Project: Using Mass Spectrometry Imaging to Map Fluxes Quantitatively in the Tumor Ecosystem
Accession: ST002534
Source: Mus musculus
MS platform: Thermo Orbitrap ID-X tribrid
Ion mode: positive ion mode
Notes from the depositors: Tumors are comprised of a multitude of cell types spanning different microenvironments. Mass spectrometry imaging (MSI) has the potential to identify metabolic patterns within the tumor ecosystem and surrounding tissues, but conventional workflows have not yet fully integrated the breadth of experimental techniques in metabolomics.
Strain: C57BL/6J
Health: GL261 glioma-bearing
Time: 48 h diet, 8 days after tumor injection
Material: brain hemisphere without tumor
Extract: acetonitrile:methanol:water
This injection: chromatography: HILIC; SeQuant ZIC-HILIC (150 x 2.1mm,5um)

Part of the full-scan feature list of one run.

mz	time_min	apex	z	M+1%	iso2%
101.071	11.85	2.6e3	-	-	-
124.076	11.85	2.6e3	-	-	-
124.039	11.85	2.6e3	-	-	-
81.045	11.88	3.9e4	-	-	-
91.029	11.88	3.2e4	-	-	-
276.930	11.88	2.0e4	-	-	-
113.107	11.88	8.5e3	-	-	-
116.071	11.88	5.9e3	-	-	-
354.908	11.88	4.3e3	-	-	-
113.071	11.88	4.3e3	-	-	-
75.100	11.88	4.2e3	-	-	-
152.082	11.88	3.9e3	-	-	-
97.076	11.88	2.7e3	-	-	-
100.024	11.88	2.6e3	-	-	-
151.087	11.88	2.2e3	-	-	-
107.070	11.88	2.2e3	-	-	-
79.042	11.92	4.0e4	1	6	-
160.076	11.92	9.0e3	-	-	-
114.091	11.92	7.3e3	-	-	-
72.081	11.92	6.4e3	-	-	-
89.060	11.92	5.4e3	-	-	-
99.055	11.92	4.7e3	-	-	-
111.055	11.92	4.3e3	-	-	-
206.154	11.92	4.3e3	-	-	-
123.080	11.92	4.3e3	-	-	-
144.066	11.92	3.9e3	-	-	-
159.113	11.92	3.6e3	-	-	-
97.991	11.92	3.6e3	-	-	-
102.055	11.92	3.4e3	-	-	-
184.073	11.92	3.2e3	-	-	-
105.055	11.92	2.8e3	-	-	-
588.838	11.92	2.5e3	-	-	-
597.903	11.92	2.2e3	-	-	-
103.075	11.95	6.0e3	-	-	-
222.029	11.95	4.2e3	-	-	-
171.149	11.95	3.9e3	-	-	-
126.055	11.95	3.4e3	-	-	-
105.070	11.95	2.9e3	-	-	-
120.081	11.95	2.4e3	-	-	-
629.838	11.95	2.3e3	-	-	-
111.092	11.98	5.7e3	-	-	-
163.133	11.98	5.3e3	-	-	-
86.096	11.98	4.4e3	-	-	-
233.915	11.98	3.9e3	-	-	-
202.924	11.98	3.6e3	-	-	-
130.159	12.01	1.6e4	-	-	-
258.920	12.01	1.3e4	-	-	-
167.154	12.01	2.2e3	-	-	-
236.934	12.05	8.4e3	-	-	-
748.827	12.05	7.6e3	-	-	-
396.887	12.05	5.5e3	-	-	-
125.071	12.05	4.1e3	-	-	-
100.112	12.05	3.9e3	-	-	-
276.926	12.05	2.3e3	-	-	-
434.855	12.05	2.2e3	-	-	-
552.831	12.05	2.2e3	-	-	-
202.177	12.05	2.2e3	-	-	-
203.082	12.05	2.2e3	-	-	-
74.096	12.08	4.5e4	-	-	-
104.037	12.08	7.4e3	-	-	-
148.060	12.08	3.5e3	-	-	-
145.134	12.11	1.8e4	1	9	-
160.076	12.11	1.2e4	-	-	-
270.148	12.11	7.6e3	-	-	-
162.009	12.11	6.1e3	-	-	-
100.076	12.11	5.7e3	-	-	-
89.060	12.11	5.4e3	-	-	-
126.055	12.11	4.3e3	-	-	-
154.123	12.11	3.5e3	-	-	-
206.154	12.11	3.5e3	-	-	-
125.107	12.11	2.8e3	-	-	-
78.009	12.11	2.5e3	-	-	-
158.154	12.14	6.9e3	-	-	-
191.091	12.14	6.0e3	-	-	-
86.060	12.14	5.9e3	-	-	-
157.028	12.14	5.5e3	-	-	-
99.055	12.14	5.5e3	-	-	-
123.080	12.14	5.4e3	-	-	-
116.143	12.14	5.0e3	-	-	-
128.071	12.14	4.4e3	-	-	-
110.071	12.14	4.3e3	-	-	-
130.086	12.14	3.5e3	-	-	-
97.076	12.14	3.2e3	-	-	-
196.080	12.14	2.3e3	-	-	-
88.076	12.18	6.1e3	-	-	-
144.980	12.21	2.4e4	-	-	-
280.993	12.21	2.5e3	-	-	-
92.036	12.24	4.0e4	-	-	-
123.100	12.24	5.3e3	-	-	-
114.091	12.24	5.2e3	-	-	-
111.092	12.24	4.8e3	-	-	-
86.096	12.24	4.7e3	-	-	-
120.065	12.24	2.6e3	-	-	-
138.055	12.24	2.3e3	-	-	-
190.107	12.28	1.3e4	-	-	-
80.049	12.28	1.2e4	-	-	-
112.051	12.28	9.8e3	-	-	-
103.075	12.28	5.6e3	-	-	-
116.002	12.28	5.0e3	-	-	-
163.133	12.28	4.6e3	-	-	-
